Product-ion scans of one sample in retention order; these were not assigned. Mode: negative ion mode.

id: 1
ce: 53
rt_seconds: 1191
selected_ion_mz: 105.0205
ion at 59.0138, 100;
ion at 91.9904, 23;
ion at 82.0126, 12;
ion at 56.9084, 10
$$$$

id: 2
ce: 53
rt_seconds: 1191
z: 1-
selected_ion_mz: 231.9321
ion at 61.9883, 100;
ion at 99.9270, 36;
ion at 91.9901, 20;
ion at 175.1900, 15;
ion at 91.0941, 13
$$$$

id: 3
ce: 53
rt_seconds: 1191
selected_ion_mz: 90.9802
ion at 86.7236, 100;
ion at 60.1392, 94;
ion at 69.1171, 89;
ion at 67.6655, 89
$$$$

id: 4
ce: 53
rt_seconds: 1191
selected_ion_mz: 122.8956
ion at 108.3220, 100;
ion at 73.7948, 100;
ion at 91.9890, 98;
ion at 89.8882, 95;
ion at 89.4091, 94;
ion at 84.2676, 83
$$$$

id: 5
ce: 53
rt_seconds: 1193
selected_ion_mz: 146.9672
ion at 61.9883, 100
$$$$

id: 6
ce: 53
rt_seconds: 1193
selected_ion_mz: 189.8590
ion at 61.9884, 100;
ion at 143.8664, 62;
ion at 161.8770, 44;
ion at 189.8590, 5;
ion at 91.9933, 3
$$$$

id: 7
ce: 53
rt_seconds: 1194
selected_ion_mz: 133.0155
ion at 68.9960, 100;
ion at 71.0140, 35;
ion at 115.0051, 27
$$$$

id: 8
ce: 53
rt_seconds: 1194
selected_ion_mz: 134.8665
ion at 92.0261, 100;
ion at 134.8669, 63;
ion at 65.0147, 37;
ion at 89.0251, 23;
ion at 91.9893, 14;
ion at 66.9300, 8;
ion at 54.0413, 6
$$$$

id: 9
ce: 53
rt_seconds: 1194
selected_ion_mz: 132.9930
ion at 68.9960, 100;
ion at 71.0140, 66;
ion at 115.0050, 51;
ion at 91.9922, 26
$$$$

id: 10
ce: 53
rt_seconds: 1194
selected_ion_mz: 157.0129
ion at 89.0254, 100;
ion at 91.9907, 30;
ion at 87.9716, 27;
ion at 51.9925, 27;
ion at 142.1444, 26;
ion at 60.0057, 25;
ion at 57.9736, 24
$$$$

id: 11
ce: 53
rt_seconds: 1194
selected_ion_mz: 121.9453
ion at 61.9884, 100;
ion at 66.0349, 21;
ion at 94.0309, 19;
ion at 57.8925, 15;
ion at 82.9622, 14
$$$$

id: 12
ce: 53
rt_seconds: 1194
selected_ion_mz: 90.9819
ion at 81.6089, 100;
ion at 65.9028, 96;
ion at 81.9590, 95;
ion at 67.7854, 92
$$$$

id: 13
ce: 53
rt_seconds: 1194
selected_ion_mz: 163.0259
ion at 61.9886, 100;
ion at 101.0070, 34;
ion at 154.9997, 32;
ion at 91.9922, 28
$$$$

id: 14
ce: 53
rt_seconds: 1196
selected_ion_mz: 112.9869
ion at 68.9958, 100;
ion at 112.9874, 4
$$$$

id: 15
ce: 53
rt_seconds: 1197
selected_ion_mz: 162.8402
ion at 162.8406, 100;
ion at 61.9883, 11;
ion at 91.9918, 6;
ion at 100.0480, 3
$$$$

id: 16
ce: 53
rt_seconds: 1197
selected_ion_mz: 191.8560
ion at 61.9883, 100;
ion at 145.8635, 47;
ion at 163.8743, 30;
ion at 184.0761, 6;
ion at 162.8995, 5
$$$$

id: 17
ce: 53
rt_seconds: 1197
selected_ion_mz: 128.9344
ion at 84.9435, 100;
ion at 92.0364, 18;
ion at 114.8701, 17;
ion at 104.2659, 17;
ion at 56.6006, 16;
ion at 51.3984, 15
$$$$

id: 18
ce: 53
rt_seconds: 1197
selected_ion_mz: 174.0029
ion at 61.9884, 100;
ion at 130.9496, 10;
ion at 143.0810, 10;
ion at 91.9893, 9;
ion at 58.0105, 7;
ion at 65.9844, 7
$$$$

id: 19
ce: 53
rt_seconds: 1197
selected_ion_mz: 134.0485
ion at 134.0483, 100;
ion at 107.0378, 49;
ion at 88.4014, 18;
ion at 100.5350, 17;
ion at 92.0265, 17;
ion at 69.2593, 16;
ion at 84.2397, 14
$$$$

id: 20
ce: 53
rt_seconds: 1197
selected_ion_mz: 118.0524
ion at 74.0250, 100;
ion at 104.3016, 38;
ion at 90.5996, 35;
ion at 50.2661, 35;
ion at 55.8156, 33;
ion at 52.8367, 33
$$$$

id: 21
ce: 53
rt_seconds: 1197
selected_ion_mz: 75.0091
ion at 75.0091, 100;
ion at 62.5417, 9;
ion at 69.6563, 9;
ion at 64.6193, 8;
ion at 53.9370, 8
$$$$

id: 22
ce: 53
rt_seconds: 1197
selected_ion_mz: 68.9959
ion at 55.4153, 100;
ion at 55.2830, 91;
ion at 58.5608, 86;
ion at 62.6326, 86
$$$$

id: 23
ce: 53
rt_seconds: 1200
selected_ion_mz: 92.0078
ion at 74.4616, 100;
ion at 88.6622, 95;
ion at 64.6717, 86
$$$$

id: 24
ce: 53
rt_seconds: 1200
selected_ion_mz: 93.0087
ion at 91.9921, 100
$$$$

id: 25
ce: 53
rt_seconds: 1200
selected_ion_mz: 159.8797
ion at 61.9883, 100;
ion at 141.8693, 93;
ion at 159.8801, 71;
ion at 68.0551, 17;
ion at 79.9785, 16;
ion at 78.9980, 14;
ion at 65.9844, 14
$$$$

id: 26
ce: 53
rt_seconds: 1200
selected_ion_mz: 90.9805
ion at 74.4903, 100;
ion at 79.8991, 96;
ion at 56.8183, 89;
ion at 53.1040, 87;
ion at 50.9432, 77
$$$$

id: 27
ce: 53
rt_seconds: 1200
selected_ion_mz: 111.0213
ion at 111.0215, 100;
ion at 78.9595, 84;
ion at 68.7248, 68;
ion at 63.4831, 57;
ion at 84.2112, 57
$$$$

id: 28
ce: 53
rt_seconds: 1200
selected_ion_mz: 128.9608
ion at 84.9437, 100;
ion at 91.9896, 79;
ion at 91.9950, 32;
ion at 122.1093, 30;
ion at 54.0381, 25;
ion at 108.0064, 25
$$$$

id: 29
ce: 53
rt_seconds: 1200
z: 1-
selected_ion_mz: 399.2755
ion at 243.2586, 100;
ion at 334.0937, 95;
ion at 186.1357, 77;
ion at 299.1189, 73;
ion at 79.0214, 68
$$$$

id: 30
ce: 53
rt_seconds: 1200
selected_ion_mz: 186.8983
ion at 61.9884, 100;
ion at 122.8959, 35;
ion at 91.9888, 14;
ion at 126.9599, 12;
ion at 115.0604, 10;
ion at 63.0633, 9
$$$$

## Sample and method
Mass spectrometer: Thermo Q Exactive Orbitrap
Preparation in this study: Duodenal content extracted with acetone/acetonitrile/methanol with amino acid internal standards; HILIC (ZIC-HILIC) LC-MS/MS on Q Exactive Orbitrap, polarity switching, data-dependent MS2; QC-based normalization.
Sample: run type: pooled QC; treatment group: Quality Control; sample source: Quality Control; chromatography: HILIC; Merck SeQuant ZIC-HILIC (150 x 2.1 mm, 5 µm); material: Duodenum
Study: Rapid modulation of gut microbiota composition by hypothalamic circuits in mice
